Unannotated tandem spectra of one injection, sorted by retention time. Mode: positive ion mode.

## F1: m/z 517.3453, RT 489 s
53.0378 4
81.0725 6
83.9360 4
87.0249 4
123.1205 12
160.0348 5
347.3618 5
444.3953 6
517.3446 100

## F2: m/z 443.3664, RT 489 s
55.0562 7
67.0564 8
69.0721 9
81.0723 20
95.0885 10
109.1044 9
149.1007 9
165.0960 100
205.1279 7
443.3640 16

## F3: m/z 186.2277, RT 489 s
57.0718 8
74.0986 8
100.9702 3
115.9576 4
116.9552 4
117.9634 4
118.9712 14
119.9790 14
130.1630 13
186.2273 100

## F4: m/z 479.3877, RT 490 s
81.0724 7
109.1044 6
137.1001 11
164.0880 13
165.0960 100
166.0997 12
205.1289 8
443.3617 10
461.3716 6
479.3836 14

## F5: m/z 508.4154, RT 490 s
69.0720 15
81.0724 23
95.0885 30
109.1046 20
123.1205 17
151.0798 26
165.0962 36
167.0752 90
427.3275 28
445.3441 100

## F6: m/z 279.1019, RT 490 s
67.0562 3
95.0884 3
139.0000 2
149.0279 51
173.0561 3
201.0523 26
219.0638 34
279.1016 100

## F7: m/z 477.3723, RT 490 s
69.0717 5
81.0723 11
93.0727 5
95.0883 11
107.0887 7
109.1044 8
137.1002 9
149.1008 9
165.0961 100
205.1287 5

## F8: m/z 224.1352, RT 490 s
79.0566 26
93.0727 75
97.9717 29
113.9672 95
121.0685 21
131.9782 22
141.9630 52
159.9740 56
165.0596 40
224.1348 100

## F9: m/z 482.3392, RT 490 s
57.0354 8
57.0718 25
67.0562 7
69.0722 8
71.0877 19
81.0722 10
85.1036 12
95.0883 10
281.3129 5
341.3149 100

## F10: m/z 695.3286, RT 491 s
308.3091 4
376.3781 5
431.2343 11
445.2521 13
459.2667 5
489.2387 6
504.2665 8
563.2827 100
563.7659 5
695.3304 25

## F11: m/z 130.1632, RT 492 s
57.0719 10
74.0258 2
74.0987 11
78.0011 10
86.0989 2
87.0067 45
88.1147 48
96.0120 2
113.9672 8
130.1630 100

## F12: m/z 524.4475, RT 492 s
60.0827 6
71.0752 3
81.0724 5
86.0990 35
95.0886 3
104.1100 4
125.0037 22
165.0960 18
184.0790 100
387.2993 11

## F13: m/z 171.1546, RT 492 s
55.0562 23
72.0466 90
83.0881 26
89.0736 92
100.1150 5
146.1546 3
171.1543 100

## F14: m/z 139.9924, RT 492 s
55.0310 13
57.9367 21
58.0671 100
69.0721 14
70.0673 24
72.0829 8
83.0629 36
98.9648 7
111.9715 7
116.9754 86

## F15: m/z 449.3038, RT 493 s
89.0413 5
93.0082 2
117.0371 18
145.0328 47
149.0646 6
177.0600 100
287.7289 3

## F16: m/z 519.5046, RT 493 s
57.0718 9
58.0671 8
67.0564 12
81.0723 54
84.0832 15
95.0885 15
123.1205 100
418.4167 7
446.4127 20
519.5044 93

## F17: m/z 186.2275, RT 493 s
57.0719 9
59.9424 3
74.0987 4
115.9575 5
116.9549 4
117.9634 4
118.9711 13
119.9787 16
130.1630 16
186.2273 100

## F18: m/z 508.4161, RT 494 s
69.0721 11
81.0724 35
95.0888 28
109.1047 14
137.0639 9
151.0800 14
165.0960 22
167.0753 67
427.3321 26
445.3448 100

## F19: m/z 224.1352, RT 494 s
56.9442 21
79.0566 27
93.0728 75
97.9717 26
113.9672 98
121.0686 24
141.9630 39
159.9740 49
165.0596 39
224.1349 100

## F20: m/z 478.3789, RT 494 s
69.0941 4
109.1046 5
121.0681 5
137.1002 10
164.0888 20
165.0959 100
442.3559 15
460.3690 16
478.3826 28

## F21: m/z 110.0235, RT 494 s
72.8956 2
72.9393 2
78.0011 22
87.0067 100
88.0068 3
96.0122 7

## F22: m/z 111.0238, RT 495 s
70.0673 89
83.0628 13
87.0068 14
88.0069 100
93.0476 23
97.0125 58

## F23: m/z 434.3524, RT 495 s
81.0725 7
109.1044 7
136.0561 23
137.0639 60
138.0718 21
150.0719 8
177.0963 47
398.3293 25
416.3405 100
434.3499 12

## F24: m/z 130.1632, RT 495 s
57.0719 7
72.0830 2
74.0261 1
74.0986 12
78.0013 6
87.0066 28
88.1147 37
96.0121 2
113.9669 5
130.1630 100

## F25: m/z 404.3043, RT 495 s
95.0882 7
105.0731 9
123.0841 8
150.0722 13
151.0800 100
152.0880 8
164.0889 6
191.1129 15
386.2921 13
404.3038 84

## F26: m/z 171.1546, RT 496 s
55.0561 19
72.0466 100
83.0880 32
88.1173 3
89.0736 94
100.1144 4
171.1543 97

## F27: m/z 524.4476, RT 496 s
69.0720 23
81.0723 19
86.0992 31
104.1102 47
121.0686 34
127.0792 20
139.0794 39
165.0957 18
184.0789 46
461.3766 100

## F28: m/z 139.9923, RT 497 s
57.9368 15
58.0307 21
58.0671 100
69.0720 15
70.0673 22
83.0627 32
98.0742 91
99.0582 22
116.9756 56
122.0750 34

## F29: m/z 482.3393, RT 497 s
57.0718 31
62.0620 28
71.0877 22
83.0879 8
85.1037 7
95.0882 9
98.9870 7
109.1048 7
310.3198 17
341.3152 100

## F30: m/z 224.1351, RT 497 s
79.0566 19
93.0728 67
97.9717 24
113.9671 83
121.0683 19
131.9782 19
141.9629 40
159.9741 60
165.0598 37
224.1348 100

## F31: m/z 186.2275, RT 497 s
57.0718 8
74.0986 7
100.9700 3
115.9576 4
116.9553 6
117.9730 2
118.9708 7
119.9791 10
130.1631 22
186.2272 100

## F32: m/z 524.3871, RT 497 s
60.0828 16
86.0990 54
104.1101 100
121.0684 7
125.0036 28
139.0794 6
184.0788 90
461.3763 16
506.3746 7
524.3866 31

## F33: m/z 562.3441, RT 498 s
86.0990 31
104.1101 100
224.2135 4
332.2571 4
356.7143 4
470.7737 4
492.6030 4
503.2687 20
536.3563 4
562.3430 26

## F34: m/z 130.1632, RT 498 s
57.0719 11
74.0986 12
78.0010 6
84.0832 1
86.0990 2
87.0067 32
88.1147 46
96.0121 2
113.9673 6
130.1630 100

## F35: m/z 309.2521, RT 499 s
67.0564 38
71.0877 58
81.0723 53
93.0727 54
95.0884 34
99.0835 57
135.1209 30
151.1162 26
179.1484 100
277.2243 81

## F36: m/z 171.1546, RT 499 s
55.0562 24
72.0466 100
83.0880 36
89.0737 91
100.1149 4
118.8859 4
171.1543 94

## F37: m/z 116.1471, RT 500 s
55.0562 1
57.0720 1
60.0464 1
70.0674 2
72.0829 3
74.0986 46
81.0722 1
98.0994 12
100.1150 2
116.1469 100

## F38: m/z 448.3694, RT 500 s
122.0762 6
123.0843 9
150.0717 16
151.0798 100
164.0878 6
189.0969 13
191.1126 18
412.3463 11
430.3565 34
448.3671 45

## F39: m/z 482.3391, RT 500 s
57.0718 29
62.0620 33
71.0877 18
81.0722 8
85.1035 10
95.0883 7
155.0145 5
310.3198 14
341.3146 100
421.2816 9

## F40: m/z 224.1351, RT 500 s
56.9441 24
79.0566 25
93.0727 70
97.9716 28
113.9671 98
121.0685 24
141.9628 50
159.9738 50
165.0596 42
224.1347 100

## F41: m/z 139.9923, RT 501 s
55.0311 15
57.9368 17
58.0671 100
69.0722 11
70.0674 23
83.0629 35
96.0836 7
98.1000 7
116.9755 50
123.0952 8

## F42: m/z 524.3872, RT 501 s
57.0719 3
60.0828 18
71.0751 4
86.0990 51
98.9871 3
104.1101 100
125.0036 25
184.0789 91
506.3754 7
524.3865 38

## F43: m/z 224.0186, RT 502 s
56.9442 22
72.9394 21
79.0566 22
91.0569 18
93.0727 64
97.9717 24
113.9672 100
141.9628 51
159.9739 63
165.0596 35

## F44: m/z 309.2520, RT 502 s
67.0563 53
71.0877 30
79.0566 42
81.0359 38
81.0723 53
93.0726 48
99.0834 36
151.1165 34
179.1484 51
277.2243 100

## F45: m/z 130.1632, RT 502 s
55.0561 7
57.0718 10
59.0623 7
70.0672 6
72.0465 5
72.0830 25
74.0987 11
87.0067 25
88.1147 41
130.1630 100

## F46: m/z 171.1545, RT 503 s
55.0561 17
72.0466 100
83.0881 27
89.0736 98
93.9882 4
100.1156 4
153.0959 4
171.1543 99

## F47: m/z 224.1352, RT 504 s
56.9442 24
79.0566 30
91.0569 22
93.0727 72
97.9715 25
113.9671 100
141.9629 49
159.9738 59
165.0595 30
224.1348 96

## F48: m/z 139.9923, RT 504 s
57.0467 8
58.0307 25
58.0671 13
71.0625 9
81.0472 7
83.0629 5
98.0742 100
99.0583 19
116.9754 5
122.0750 36

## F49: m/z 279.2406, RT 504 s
67.0563 60
81.0723 67
95.0883 48
109.1045 30
123.1202 17
149.0278 93
173.0563 16
201.0525 79
219.0633 100
279.2399 31

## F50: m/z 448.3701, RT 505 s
89.0623 5
95.0882 8
122.0764 8
123.0841 8
150.0723 17
151.0799 100
191.1128 21
412.3471 7
430.3563 43
448.3679 35

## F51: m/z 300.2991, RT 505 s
57.0718 9
62.0621 100
67.0561 4
71.0877 10
85.1038 6
95.0883 8
270.1729 3
282.2848 3
283.2713 11
300.2990 27

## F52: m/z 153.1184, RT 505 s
70.0672 9
85.0784 10
89.0046 8
95.0631 9
110.0747 17
111.0827 14
111.0949 21
112.0903 71
136.0915 17
153.1179 100

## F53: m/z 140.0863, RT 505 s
58.0307 16
58.0671 39
70.0672 7
81.0471 6
83.0629 13
98.0742 100
99.0582 24
116.9753 17
122.0749 46
140.0860 62

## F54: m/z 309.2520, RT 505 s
67.0563 31
69.0720 29
79.0565 22
81.0359 41
81.0723 33
93.0726 26
95.0520 24
105.0730 19
151.1164 28
277.2242 100

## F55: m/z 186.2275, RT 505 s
57.0718 10
74.0986 7
115.9574 2
116.9551 3
117.9635 2
118.9710 6
119.9789 9
130.1630 19
134.9653 2
186.2272 100

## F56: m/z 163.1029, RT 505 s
54.0358 99
81.0472 80
82.0550 76
95.0631 11
97.0787 5
122.0750 100
123.0830 26
136.0912 12
140.0860 8
163.1026 30

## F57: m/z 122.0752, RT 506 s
56.0514 15
57.0353 11
74.9828 9
81.0472 34
82.0551 18
104.0736 27
105.0731 31
122.0750 100

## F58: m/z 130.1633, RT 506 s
57.0718 8
59.0623 8
70.0674 6
72.0830 39
74.0986 11
85.0785 11
87.0066 25
88.1147 48
113.0745 6
130.1630 100

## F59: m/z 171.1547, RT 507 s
55.0562 24
63.9641 3
72.0466 100
83.0880 30
89.0736 95
100.1149 4
137.1610 3
171.1544 98

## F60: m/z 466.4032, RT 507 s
69.0721 3
84.0833 6
95.0884 5
98.9873 3
123.0841 5
151.0799 100
294.3243 22
312.3354 11
431.3639 7
448.3322 7

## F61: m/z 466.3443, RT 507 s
69.0720 4
84.0833 7
95.0883 7
123.0843 7
151.0799 100
294.3242 28
312.3352 14
431.3638 6
448.3311 9
466.3430 17

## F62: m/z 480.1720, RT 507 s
73.0489 23
91.0602 24
167.0604 21
223.0702 73
225.0496 100
227.0289 17
283.0391 13
297.0917 25
299.0702 75
355.0818 13

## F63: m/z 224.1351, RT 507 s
91.0570 21
93.0727 69
97.9719 25
113.9672 98
121.0685 22
131.9782 23
141.9629 48
159.9740 54
165.0597 43
224.1347 100

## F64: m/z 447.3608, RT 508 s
81.0723 16
95.0883 18
123.0843 11
149.1004 9
151.0800 100
167.0755 17
177.0965 32
191.1123 37
205.1284 20
429.3502 11

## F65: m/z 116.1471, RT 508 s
53.0040 1
60.0464 2
70.0673 3
71.0877 1
72.0829 4
74.0986 44
81.0723 2
98.0994 11
100.1151 2
116.1469 100

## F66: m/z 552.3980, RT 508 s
57.0719 7
81.0724 43
95.0883 15
104.1104 10
107.0522 8
142.0305 78
147.1211 7
313.9973 7
411.3754 100
533.9904 8

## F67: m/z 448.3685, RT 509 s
95.0883 5
122.0764 7
123.0842 7
150.0721 19
151.0799 100
152.0880 6
191.1124 18
412.3456 13
430.3568 60
448.3674 8

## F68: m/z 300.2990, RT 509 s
55.9996 5
57.0719 16
62.0621 100
71.0877 12
144.8912 6
277.7145 8
283.2717 10
300.3002 30

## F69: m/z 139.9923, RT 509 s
55.0310 16
57.9368 8
58.0671 100
69.0719 8
70.0673 24
72.0828 11
83.0627 35
98.0867 6
111.9714 7
116.9756 35

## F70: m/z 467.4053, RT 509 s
84.0833 5
95.0886 6
123.0842 9
151.0799 100
152.0833 32
294.3248 6
295.3276 30
313.3379 19
432.3669 6
449.3372 13

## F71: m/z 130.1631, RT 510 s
57.0719 7
74.0986 11
78.0011 7
84.0829 1
86.0089 1
86.0989 2
87.0066 27
88.1147 40
113.9672 5
130.1630 100

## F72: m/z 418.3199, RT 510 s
109.1044 6
121.0688 11
136.0927 13
137.1003 11
164.0883 36
165.0959 100
177.0963 4
205.1288 8
400.3078 9
418.3195 65

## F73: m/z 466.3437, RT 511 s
55.0561 10
57.0717 7
69.0719 9
84.0833 30
95.0881 7
151.0799 66
294.3242 100
312.3351 51
448.3315 36
466.3430 80

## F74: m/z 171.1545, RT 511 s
55.0561 18
72.0466 86
83.0881 27
85.0783 4
89.0736 82
100.1152 7
111.0949 5
113.1107 14
154.1380 5
171.1544 100

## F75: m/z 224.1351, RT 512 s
56.9442 21
79.0566 22
93.0728 63
97.9717 31
113.9672 100
131.9783 20
141.9629 53
159.9742 66
165.0595 30
224.1349 82

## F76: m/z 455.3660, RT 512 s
69.0720 12
95.0883 9
107.0888 12
109.1043 8
119.0889 9
121.1050 9
175.0803 11
197.0867 13
315.2059 8
455.3656 100

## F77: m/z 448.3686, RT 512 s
95.0885 10
123.0841 8
150.0722 20
151.0800 100
164.0887 8
165.0964 11
191.1125 18
412.3457 20
430.3560 78
448.3664 10

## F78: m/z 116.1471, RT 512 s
55.0561 1
57.0718 2
70.0673 3
71.0877 1
72.0829 4
74.0986 48
81.0721 1
98.0994 14
100.1150 3
116.1469 100

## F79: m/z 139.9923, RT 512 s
55.0310 7
57.9368 7
58.0671 100
69.0720 13
70.0673 18
72.0830 7
83.0630 24
98.0995 4
116.9756 24

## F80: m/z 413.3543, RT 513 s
69.0720 34
81.0723 13
83.0879 15
95.0887 22
151.0800 100
165.0960 57
177.0967 19
191.1124 36
205.1285 43
413.3531 59

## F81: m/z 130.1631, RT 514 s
59.0624 13
72.0466 10
72.0829 57
74.0986 12
85.0786 17
87.0067 27
87.0943 9
88.1147 39
113.0745 14
130.1630 100

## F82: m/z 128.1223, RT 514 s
58.0672 2
59.0624 5
68.0517 2
70.0673 38
83.0627 2
85.0786 25
94.0680 2
100.0788 1
111.0951 100
128.1221 16

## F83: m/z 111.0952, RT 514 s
62.9829 1
70.0673 21
71.0233 1
83.0627 1
87.0067 1
88.0068 5
93.0477 2
94.0683 1
97.0126 3
111.0950 100

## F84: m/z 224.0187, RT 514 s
56.9441 19
79.0566 21
91.0571 17
93.0727 53
97.9719 27
113.9671 100
131.9784 17
141.9628 52
159.9741 60
165.0596 29

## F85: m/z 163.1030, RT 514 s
54.0358 38
81.0472 45
82.0549 41
122.0751 100
123.0829 40
136.0912 10
138.8276 4
140.0860 11
163.1028 60

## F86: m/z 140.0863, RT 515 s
55.0310 8
57.9367 7
58.0672 100
69.0721 17
70.0674 19
72.0829 7
83.0630 29
99.0577 6
116.9754 29
123.0956 8

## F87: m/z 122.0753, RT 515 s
56.0514 67
57.0355 48
100.0640 37
104.0737 95
105.0732 100
122.0754 65

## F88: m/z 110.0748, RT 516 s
55.0349 3
78.0013 22
87.0068 100
96.0122 6
110.0747 19

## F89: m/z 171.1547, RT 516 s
55.0563 21
72.0467 100
83.0881 28
89.0737 79
100.1151 7
152.8647 4
171.1545 89

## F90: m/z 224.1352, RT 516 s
56.9442 21
93.0728 68
97.9719 29
113.9673 100
131.9785 21
141.9630 48
155.9801 21
159.9742 68
165.0601 29
224.1349 74

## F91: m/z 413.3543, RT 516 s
69.0721 25
95.0881 16
149.1008 84
151.0802 86
165.0961 56
174.1096 23
177.0965 16
189.1333 100
191.1126 29
205.1289 44

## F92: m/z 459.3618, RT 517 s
55.0563 14
69.0721 22
81.0725 17
95.0886 14
109.1044 12
149.1007 19
165.0962 100
177.0965 11
205.1287 17
441.3489 23

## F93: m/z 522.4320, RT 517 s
69.0720 11
81.0724 13
95.0883 10
109.1045 11
149.1007 12
165.0962 100
203.1140 11
205.1287 11
441.3489 32
459.3586 57

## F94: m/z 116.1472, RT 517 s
55.0561 1
60.0465 2
70.0674 3
71.0878 1
72.0831 4
74.0987 44
81.0726 1
98.0994 14
100.1154 3
116.1470 100

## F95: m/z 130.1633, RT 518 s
57.0718 10
72.0828 1
74.0259 2
74.0986 13
78.0009 3
86.0088 1
87.0067 18
88.1147 49
113.9672 3
130.1630 100

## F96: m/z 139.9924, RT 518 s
55.0309 9
57.9368 6
58.0672 100
69.0721 16
70.0673 21
72.0830 14
83.0630 32
96.0836 6
116.9754 23
123.0957 8

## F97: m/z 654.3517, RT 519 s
57.0718 35
83.0516 35
147.1214 28
239.0528 7
337.0333 33
393.0972 17
469.1336 8
525.1967 10
581.2600 50
637.3241 100

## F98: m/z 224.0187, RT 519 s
56.9442 20
72.9392 19
93.0727 46
97.9717 28
113.9672 100
131.9783 17
141.9629 42
155.9790 17
159.9741 44
165.0597 27

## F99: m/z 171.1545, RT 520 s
55.0563 19
72.0466 89
76.9414 4
83.0881 26
89.0736 92
100.1150 8
111.0947 4
113.1107 14
154.1385 10
171.1542 100

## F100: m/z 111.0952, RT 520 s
50.0090 1
70.0673 17
83.0627 2
87.0067 1
88.0069 4
93.0476 3
94.9461 1
97.0125 1
105.9186 1
111.0950 100

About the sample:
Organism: Mus musculus
Mass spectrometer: Q Exactive
Project: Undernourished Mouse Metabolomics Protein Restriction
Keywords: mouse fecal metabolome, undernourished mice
